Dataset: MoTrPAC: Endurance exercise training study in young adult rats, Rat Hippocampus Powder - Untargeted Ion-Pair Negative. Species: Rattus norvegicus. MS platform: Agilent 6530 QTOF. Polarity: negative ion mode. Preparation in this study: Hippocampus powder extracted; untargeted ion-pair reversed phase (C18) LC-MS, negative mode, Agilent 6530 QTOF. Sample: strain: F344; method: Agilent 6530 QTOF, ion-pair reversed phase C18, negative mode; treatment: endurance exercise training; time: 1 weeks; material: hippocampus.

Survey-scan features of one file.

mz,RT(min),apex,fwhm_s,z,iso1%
702.133,7.85,1.3e3,6,-,-
951.057,7.86,4.2e3,7,1,43
797.022,7.86,1.7e3,7,-,-
553.047,7.86,1.6e3,6,-,-
511.037,7.86,1.5e3,8,-,-
1121.048,7.86,1.4e3,8,-,-
887.051,7.86,1.2e3,7,-,-
1143.034,7.86,1.1e3,6,-,-
422.954,7.88,3.8e3,7,-,-
691.027,7.88,3.6e3,6,1,37
861.026,7.88,3.5e3,7,1,37
427.014,7.88,2.9e3,7,-,-
1185.054,7.88,2.5e3,6,1,43
405.031,7.88,2.5e3,7,-,-
1009.045,7.88,2.3e3,6,-,-
449.057,7.88,2.3e3,6,1,29
1113.040,7.88,1.9e3,6,-,-
1163.080,7.88,1.9e3,6,-,-
429.989,7.88,1.7e3,7,-,-
599.986,7.88,1.6e3,7,-,-
560.199,7.88,1.4e3,6,-,-
627.063,7.88,1.3e3,6,-,-
1037.044,7.88,1.2e3,8,1,63
1094.024,7.88,1.2e3,11,-,-
945.036,7.88,1.2e3,6,-,-
627.022,7.88,1.1e3,10,-,-
1137.012,7.88,9.5e2,6,-,-
855.011,7.88,9.4e2,6,-,-
482.996,7.88,9.3e2,6,-,-
1137.999,7.88,9.1e2,8,-,-
442.986,7.88,8.9e2,12,-,-
1062.014,7.90,3.9e3,4,-,-
1031.026,7.90,2.7e3,6,-,-
939.995,7.90,2.6e3,4,-,-
966.000,7.90,2.5e3,3,-,-
509.017,7.90,2.1e3,7,-,-
767.022,7.90,2.0e3,6,1,38
268.916,7.90,2.0e3,11,-,-
492.983,7.90,2.0e3,7,-,-
805.981,7.90,2.0e3,5,-,-
789.004,7.90,1.9e3,7,-,-
706.991,7.90,1.7e3,8,-,-
685.004,7.90,1.5e3,20,-,-
527.960,7.90,1.4e3,6,-,-
1135.020,7.90,1.2e3,6,-,-
511.991,7.90,1.1e3,6,-,-
946.013,7.90,1.1e3,7,-,-
1049.026,7.90,1.0e3,5,-,-
471.038,7.90,9.8e2,6,-,-
1064.992,7.90,9.6e2,4,-,-
1024.040,7.90,9.5e2,7,-,-
1100.044,7.91,2.6e3,6,1,47
503.000,7.91,2.3e3,7,-,-
423.970,7.91,1.8e3,7,-,-
748.005,7.91,1.7e3,5,-,-
745.033,7.91,1.6e3,7,-,-
768.973,7.91,1.3e3,6,-,-
713.009,7.91,1.1e3,5,-,-
1091.056,7.91,1.0e3,6,-,-
688.988,7.91,9.6e2,23,-,-
524.981,7.93,2.3e3,7,-,-
769.989,7.93,1.8e3,9,1,32
792.990,7.96,2.1e3,7,-,-
1032.034,7.96,1.8e3,8,-,-
693.009,7.98,4.1e3,3,-,-
1071.051,7.98,2.9e3,4,-,-
1078.023,7.98,2.9e3,4,1,52
1019.049,7.98,2.2e3,4,-,-
422.924,7.98,2.1e3,3,-,-
801.993,7.98,1.7e3,5,-,-
758.055,7.98,1.7e3,4,-,-
1041.030,7.98,1.7e3,4,-,-
1163.000,7.98,9.2e2,5,-,-
1049.072,8.00,3.5e3,5,1,45
1087.019,8.00,1.4e3,7,-,-
1108.991,8.00,1.1e3,4,-,-
1065.041,8.01,3.7e3,5,-,-
782.064,8.01,3.2e3,5,1,43
622.036,8.01,2.9e3,5,-,-
517.000,8.01,2.5e3,5,-,-
434.041,8.01,2.3e3,5,-,-
532.008,8.01,1.6e3,8,-,-
1044.065,8.01,1.4e3,4,-,-
851.976,8.01,1.1e3,5,-,-
992.037,8.01,1.0e3,5,-,-
955.906,8.01,9.9e2,5,-,-
1097.062,8.03,4.1e3,4,1,31
607.026,8.03,3.7e3,5,-,-
769.019,8.03,3.3e3,7,-,-
754.007,8.03,3.0e3,4,1,31
749.041,8.03,2.3e3,7,-,-
1119.044,8.03,2.2e3,4,-,-
348.019,8.03,2.2e3,4,-,-
1065.574,8.03,2.1e3,3,-,-
466.002,8.03,2.1e3,4,-,-
1077.074,8.03,1.5e3,7,-,-
845.003,8.03,1.1e3,5,-,-
1127.035,8.03,1.1e3,7,-,-
541.984,8.03,9.8e2,4,-,-
829.997,8.03,9.6e2,5,-,-
853.987,8.05,1.2e3,6,-,-
384.032,8.08,2.8e3,5,-,-
717.069,8.08,2.6e3,4,-,-
749.094,8.08,2.3e3,4,-,-
1119.124,8.08,2.2e3,4,-,-
1126.116,8.08,2.0e3,4,1,49
867.047,8.08,1.7e3,5,-,-
845.064,8.08,1.6e3,4,-,-
323.028,8.08,1.4e3,4,-,-
542.022,8.08,1.2e3,10,-,-
1056.112,8.08,1.2e3,3,-,-
791.054,8.08,1.1e3,4,-,-
916.274,8.08,1.0e3,5,-,-
1196.080,8.08,1.0e3,5,-,-
1125.102,8.08,9.1e2,4,-,-
1148.096,8.10,2.0e3,4,-,-
902.035,8.10,1.4e3,8,1,48
1154.113,8.10,1.3e3,8,-,-
854.046,8.10,1.3e3,4,-,-
830.052,8.10,1.0e3,6,-,-
785.040,8.10,9.2e2,6,-,-
917.048,8.11,2.0e3,8,-,-
911.026,8.11,1.4e3,5,-,-
852.035,8.11,1.3e3,8,-,-
984.995,8.13,1.1e3,24,-,-
802.045,8.13,9.5e2,8,-,-
699.073,8.15,1.2e3,10,-,-
1062.019,8.15,1.2e3,6,-,-
469.027,8.23,1.2e3,9,-,-
59.015,8.25,1.1e3,17,-,-
554.204,8.26,1.7e3,7,-,-
580.984,8.28,1.1e3,12,-,-
422.997,8.30,9.7e2,24,-,-
381.009,8.35,9.2e2,17,-,-
465.985,8.35,9.0e2,22,-,-
434.072,8.36,4.2e3,6,-,-
130.944,8.36,1.6e3,17,-,-
611.144,8.36,1.5e3,6,-,-
116.928,8.36,1.5e3,9,-,-
958.323,8.36,9.0e2,8,1,60
983.994,8.38,3.5e3,27,-,-
519.050,8.38,1.1e3,9,-,-
658.261,8.40,1.4e3,9,-,-
505.000,8.40,1.4e3,21,-,-
463.012,8.41,1.4e3,18,-,-
516.013,8.48,4.1e3,3,-,-
781.136,8.48,1.4e3,9,-,-
1051.945,8.48,1.2e3,14,-,-
529.001,8.48,1.1e3,7,-,-
1056.188,8.50,4.2e3,10,1,41
1070.150,8.50,4.2e3,10,2,71
794.060,8.50,3.6e3,13,-,-
1084.646,8.50,2.7e3,3,-,-
1074.158,8.50,2.6e3,10,-,-
889.134,8.50,2.4e3,9,-,-
797.103,8.50,2.3e3,12,-,-
670.091,8.50,2.3e3,7,-,-
814.073,8.50,1.6e3,12,-,-
815.026,8.50,1.5e3,14,-,-
1099.100,8.50,1.1e3,12,-,-
1079.138,8.51,4.0e3,12,-,-
1096.103,8.51,3.8e3,11,-,-
91.888,8.51,2.1e3,5,-,-
81.931,8.51,2.0e3,6,-,-
707.136,8.51,1.9e3,9,-,-
319.037,8.51,1.9e3,7,-,-
628.089,8.51,1.8e3,8,-,-
81.811,8.51,1.7e3,7,-,-
103.545,8.51,1.5e3,6,-,-
60.906,8.51,1.5e3,7,-,-
1013.161,8.51,1.4e3,7,-,-
65.233,8.51,1.3e3,7,-,-
889.633,8.51,1.3e3,8,-,-
52.928,8.51,1.3e3,8,-,-
1140.105,8.51,1.2e3,12,-,-
900.625,8.51,1.1e3,10,-,-
125.305,8.51,1.1e3,5,-,-
76.174,8.51,1.0e3,5,-,-
61.115,8.53,4.0e3,6,-,-
1059.157,8.53,3.7e3,9,2,64
61.168,8.53,3.4e3,6,-,-
60.010,8.53,3.4e3,6,-,-
79.268,8.53,3.3e3,5,-,-
79.209,8.53,3.2e3,5,-,-
61.697,8.53,3.0e3,7,-,-
61.062,8.53,3.0e3,6,-,-
89.744,8.53,2.8e3,5,-,-
124.246,8.53,2.7e3,5,-,-
78.960,8.53,2.5e3,8,-,-
62.281,8.53,2.4e3,6,-,-
79.386,8.53,2.3e3,4,-,-
62.334,8.53,2.2e3,9,-,-
666.101,8.53,2.2e3,9,-,-
91.795,8.53,2.0e3,5,-,-
125.728,8.53,2.0e3,4,-,-
62.227,8.53,2.0e3,7,-,-
61.856,8.53,1.9e3,7,-,-
124.312,8.53,1.9e3,4,-,-
80.446,8.53,1.9e3,6,-,-
61.538,8.53,1.8e3,7,-,-
792.092,8.53,1.8e3,11,-,-
60.747,8.53,1.6e3,6,-,-
75.179,8.53,1.4e3,4,-,-
90.814,8.53,1.4e3,6,-,-
126.794,8.53,1.3e3,4,-,-
127.362,8.53,1.3e3,6,-,-
103.612,8.53,1.3e3,4,-,-
125.411,8.53,1.2e3,4,-,-
81.991,8.53,1.2e3,7,-,-
443.985,8.53,1.1e3,8,-,-
103.481,8.53,1.0e3,5,-,-
60.117,8.55,3.5e3,6,-,-
60.038,8.55,3.4e3,6,-,-
59.910,8.55,3.4e3,7,-,-
59.803,8.55,3.1e3,6,-,-
59.854,8.55,3.1e3,5,-,-
61.221,8.55,3.0e3,6,-,-
80.566,8.55,2.8e3,5,-,-
60.066,8.55,2.5e3,4,-,-
80.506,8.55,2.5e3,4,-,-
89.836,8.55,2.3e3,6,-,-
100.809,8.55,2.3e3,6,-,-
62.174,8.55,2.2e3,6,-,-
125.941,8.55,1.8e3,5,-,-
61.011,8.55,1.8e3,6,-,-
102.107,8.55,1.8e3,5,-,-
100.873,8.55,1.7e3,6,-,-
100.679,8.55,1.6e3,4,-,-
102.042,8.55,1.6e3,6,-,-
60.864,8.55,1.6e3,4,-,-
100.613,8.55,1.6e3,6,-,-
102.237,8.55,1.5e3,7,-,-
75.222,8.55,1.4e3,4,-,-
125.799,8.55,1.4e3,6,-,-
1054.200,8.55,1.3e3,8,-,-
90.768,8.55,1.2e3,4,-,-
89.698,8.55,1.1e3,5,-,-
51.374,8.55,1.0e3,5,-,-
144.304,8.55,9.9e2,5,-,-
60.195,8.55,9.8e2,4,-,-
61.617,8.56,3.6e3,6,-,-
63.455,8.56,3.3e3,8,-,-
61.776,8.56,3.0e3,6,-,-
80.624,8.56,2.9e3,6,-,-
793.046,8.56,2.3e3,10,-,-
80.684,8.56,2.1e3,6,-,-
885.625,8.56,2.0e3,9,2,78
91.700,8.56,1.7e3,7,-,-
51.228,8.56,1.3e3,7,-,-
81.753,8.56,1.2e3,7,-,-
103.741,8.56,1.1e3,6,-,-
93.769,8.56,1.0e3,6,-,-
83.306,8.56,9.2e2,5,-,-
211.002,8.56,9.1e2,6,-,-
888.633,8.58,4.0e3,9,-,-
1065.171,8.58,3.9e3,11,-,-
1081.139,8.58,3.6e3,7,2,77
1160.140,8.58,3.1e3,12,1,43
63.294,8.58,2.3e3,7,-,-
81.871,8.58,2.2e3,7,-,-
1071.152,8.58,2.1e3,9,-,-
896.615,8.58,1.9e3,10,-,-
63.615,8.58,1.8e3,7,-,-
63.133,8.58,1.8e3,7,-,-
83.187,8.58,1.7e3,6,-,-
63.535,8.58,1.6e3,6,-,-
907.606,8.58,1.6e3,9,2,76
1077.182,8.58,1.5e3,10,-,-
91.747,8.58,1.5e3,6,-,-
64.584,8.58,1.4e3,4,-,-
51.300,8.58,1.4e3,8,-,-
93.863,8.58,1.3e3,5,-,-
66.377,8.58,1.3e3,5,-,-
1141.107,8.58,1.2e3,11,-,-
953.143,8.58,1.1e3,14,-,-
52.854,8.58,1.0e3,9,-,-
53.003,8.58,1.0e3,7,-,-
82.051,8.58,1.0e3,6,-,-
68.354,8.58,9.8e2,8,-,-
1168.059,8.58,8.9e2,8,-,-
504.045,8.60,3.9e3,13,-,-
1084.648,8.60,3.2e3,5,-,-
368.038,8.60,2.6e3,12,-,-
1092.132,8.60,2.3e3,5,2,69
1098.099,8.60,2.2e3,11,-,-
461.998,8.60,2.2e3,11,-,-
1097.103,8.60,1.9e3,11,-,-
942.113,8.60,1.9e3,4,-,-
1080.137,8.60,1.8e3,10,-,-
749.039,8.60,1.8e3,10,-,-
67.032,8.60,1.7e3,8,-,-
558.064,8.60,1.5e3,9,-,-
64.746,8.60,1.5e3,8,-,-
509.996,8.60,1.3e3,7,-,-
410.053,8.60,1.3e3,11,-,-
795.065,8.60,1.2e3,14,-,-
576.074,8.60,1.2e3,11,-,-
939.105,8.60,1.1e3,7,-,-
54.501,8.60,1.0e3,9,-,-
56.171,8.60,1.0e3,8,-,-
821.001,8.60,1.0e3,9,-,-
464.973,8.60,9.9e2,8,-,-
128.713,8.60,9.1e2,7,-,-
65.395,8.60,9.1e2,8,-,-
1100.117,8.61,4.1e3,9,1,62
899.625,8.61,3.3e3,6,2,83
816.047,8.61,2.2e3,11,1,55
529.005,8.61,1.7e3,6,-,-
1118.084,8.61,1.7e3,6,-,-
586.047,8.61,1.6e3,15,-,-
507.022,8.61,1.4e3,14,-,-
798.104,8.61,1.2e3,11,-,-
463.994,8.61,1.2e3,15,-,-
430.063,8.61,1.1e3,12,-,-
926.333,8.61,9.6e2,17,-,-
589.023,8.61,8.8e2,9,-,-
606.085,8.63,4.2e3,13,-,-
513.036,8.63,4.1e3,8,-,-
546.065,8.63,3.8e3,6,-,-
516.012,8.63,3.5e3,10,1,29
526.028,8.63,3.4e3,9,-,-
1163.104,8.63,3.3e3,8,1,47
819.086,8.63,2.7e3,8,-,-
1106.129,8.63,2.7e3,8,1,46
1182.121,8.63,2.6e3,8,1,62
822.061,8.63,1.7e3,7,-,-
835.058,8.63,1.7e3,13,-,-
453.015,8.63,1.5e3,18,-,-
1122.101,8.63,1.4e3,6,-,-
1162.087,8.63,1.2e3,5,-,-
466.012,8.63,1.0e3,12,-,-
885.055,8.65,4.2e3,8,-,-
535.018,8.65,3.3e3,8,-,-
1011.311,8.65,2.1e3,11,1,47
1185.091,8.65,2.1e3,8,-,-
690.034,8.65,1.5e3,6,-,-
1191.105,8.65,1.1e3,7,1,65
732.078,8.65,1.0e3,12,-,-
1198.095,8.65,9.9e2,6,-,-
608.029,8.66,1.9e3,9,-,-
915.109,8.66,1.5e3,5,-,-
879.040,8.66,1.3e3,8,1,75
611.005,8.66,1.2e3,12,-,-
614.047,8.66,1.2e3,16,-,-
986.001,8.66,1.2e3,9,-,-
537.993,8.68,1.6e3,8,-,-
1096.285,8.68,8.9e2,9,-,-
984.996,8.68,8.7e2,25,-,-
970.035,8.70,1.6e3,8,1,43
600.989,8.70,1.5e3,7,-,-
685.968,8.70,1.3e3,9,-,-
886.057,8.70,1.1e3,7,-,-
1055.007,8.71,9.3e2,9,-,-
901.026,8.73,1.2e3,7,-,-
422.997,8.75,9.0e2,18,-,-
306.077,8.76,2.0e3,7,-,-
853.218,8.76,1.8e3,8,1,38
679.949,8.76,8.8e2,11,-,-
875.202,8.78,1.3e3,6,-,-
528.137,8.78,1.3e3,7,-,-
132.923,8.78,9.1e2,21,-,-
1040.037,8.81,1.7e3,12,1,35
130.944,8.83,1.6e3,20,-,-
1051.946,8.83,1.1e3,22,-,-
1033.989,8.83,1.0e3,29,-,-
463.011,8.88,1.0e3,17,-,-
328.046,8.96,1.7e3,7,-,-
682.181,8.96,1.1e3,4,-,-
528.138,8.98,1.9e3,4,-,-
1002.171,8.99,4.0e3,4,1,46
962.182,8.99,3.3e3,4,-,-
677.090,8.99,2.8e3,4,-,-
982.188,8.99,1.7e3,6,-,-
671.077,8.99,1.6e3,4,-,-
740.084,8.99,1.5e3,5,-,-
734.068,8.99,1.2e3,6,-,-
802.313,8.99,1.2e3,13,-,-
306.077,9.01,3.9e3,8,1,19
844.359,9.01,2.9e3,11,-,-
651.097,9.01,1.2e3,10,-,-
1101.744,9.01,1.0e3,10,-,-
1119.306,9.01,9.7e2,5,-,-
871.175,9.01,9.0e2,9,-,-
1090.753,9.03,1.9e3,8,2,67
928.211,9.03,9.8e2,9,1,74
709.118,9.04,8.8e2,9,-,-
652.171,9.06,3.9e3,9,1,42
948.172,9.06,1.6e3,6,1,48
275.090,9.06,1.2e3,7,-,-
917.223,9.06,1.1e3,7,2,97
63.163,9.08,8.9e2,6,-,-
636.128,9.09,2.9e3,10,-,-
667.064,9.09,2.3e3,10,1,39
261.075,9.09,2.2e3,7,-,-
950.196,9.09,1.4e3,8,2,60
482.102,9.09,1.1e3,9,-,-
939.202,9.09,1.0e3,9,2,66
928.713,9.09,9.6e2,7,-,-
981.190,9.11,2.7e3,7,-,-
773.196,9.11,2.2e3,7,1,34
